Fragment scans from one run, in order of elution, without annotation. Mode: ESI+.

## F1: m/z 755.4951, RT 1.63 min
104.1072 (811) 184.0734 (1058) 459.2507 (1481) 460.2560 (549) 478.3306 (689) 479.3209 (194) 496.3381 (5444) 497.3448 (2310) 498.3421 (198) 518.3187 (6733) 519.3247 (2114) 595.2650 (173) 598.2862 (433) 755.4902 (10000)

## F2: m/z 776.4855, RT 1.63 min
104.1074 (345) 184.0726 (110) 475.2216 (118) 478.3349 (257) 496.3360 (414) 497.3470 (403) 515.3268 (164) 515.7988 (205) 528.3251 (229) 528.8240 (312) 534.2947 (230) 773.9846 (302) 774.0062 (403) 776.4899 (10000)

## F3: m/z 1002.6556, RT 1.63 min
104.1067 (91) 459.2501 (75) 478.3318 (110) 496.3407 (801) 497.3473 (52) 510.3566 (110) 518.3253 (391) 599.4412 (57) 754.9976 (63) 910.5358 (115) 991.6771 (1827) 992.6533 (82) 999.6318 (66) 1002.6588 (10000)

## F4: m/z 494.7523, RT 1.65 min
104.1040 (1355) 104.1113 (2879) 166.0674 (1283) 184.0739 (10000) 228.9955 (1205) 431.1735 (1241) 432.1920 (2071) 435.1725 (4016) 449.2258 (1267) 464.2652 (2576) 472.7738 (2165) 473.2694 (2889) 476.3099 (2897) 478.3247 (2178)

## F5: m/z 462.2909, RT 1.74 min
223.0547 (1200) 290.2825 (2231) 308.2952 (2729) 333.0641 (1487) 343.1951 (5650) 344.1932 (1361) 389.1248 (1447) 402.2356 (1962) 427.2947 (1685) 434.1548 (1698) 444.2821 (2553) 444.2999 (1289) 445.1196 (1511) 445.1884 (10000)

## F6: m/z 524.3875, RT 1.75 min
86.0975 (496) 104.1075 (2683) 105.1111 (990) 106.1130 (297) 124.9996 (657) 184.0732 (10000) 185.0760 (4412) 186.0772 (3358) 341.2953 (526) 447.2770 (303) 504.3524 (270) 506.3510 (6626) 522.6797 (622)

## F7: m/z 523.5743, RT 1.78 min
86.0980 (609) 104.1085 (2793) 105.1113 (870) 125.0005 (952) 166.0632 (274) 184.0739 (10000) 185.0770 (4022) 258.1100 (345) 340.2933 (884) 446.2759 (406) 505.3494 (7100) 521.6815 (822)

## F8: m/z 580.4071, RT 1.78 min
104.1075 (236) 184.0735 (1224) 504.3471 (614) 522.3552 (10000) 580.4083 (1137)

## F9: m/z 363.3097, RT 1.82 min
59.0633 (1658) 89.0607 (2467) 133.0808 (1392) 177.1126 (833) 184.9913 (851) 195.1217 (8896) 213.0240 (1826) 251.0520 (743) 286.2153 (1058) 303.2158 (10000) 303.2408 (817) 321.2324 (3645) 328.2667 (1133) 345.2050 (1163)

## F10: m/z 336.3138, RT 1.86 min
89.0603 (2422) 133.0854 (878) 151.0961 (10000) 319.2853 (3406) 336.3174 (2566)

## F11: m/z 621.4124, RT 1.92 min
104.1078 (139) 184.0725 (1100) 185.0779 (86) 319.1982 (210) 341.1823 (446) 504.3591 (68) 505.2823 (267) 522.3544 (777) 548.3769 (89) 561.3141 (174) 561.3411 (138) 561.4151 (114) 619.4323 (151) 621.4103 (10000)

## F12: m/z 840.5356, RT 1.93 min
104.1076 (107) 457.1964 (145) 496.7543 (307) 510.3575 (1276) 532.3409 (110) 536.2968 (133) 548.3029 (469) 559.8123 (118) 559.8336 (237) 560.3112 (1418) 700.4171 (278) 780.4299 (175) 809.0119 (107) 840.5386 (10000)

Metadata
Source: Rattus norvegicus
Treatment: ad libitum feeding
Time: 52 weeks of diet
Material: plasma
Feeding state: Fast
Method: reversed phase LC-QTOF
Genotype: low capacity runner
Title: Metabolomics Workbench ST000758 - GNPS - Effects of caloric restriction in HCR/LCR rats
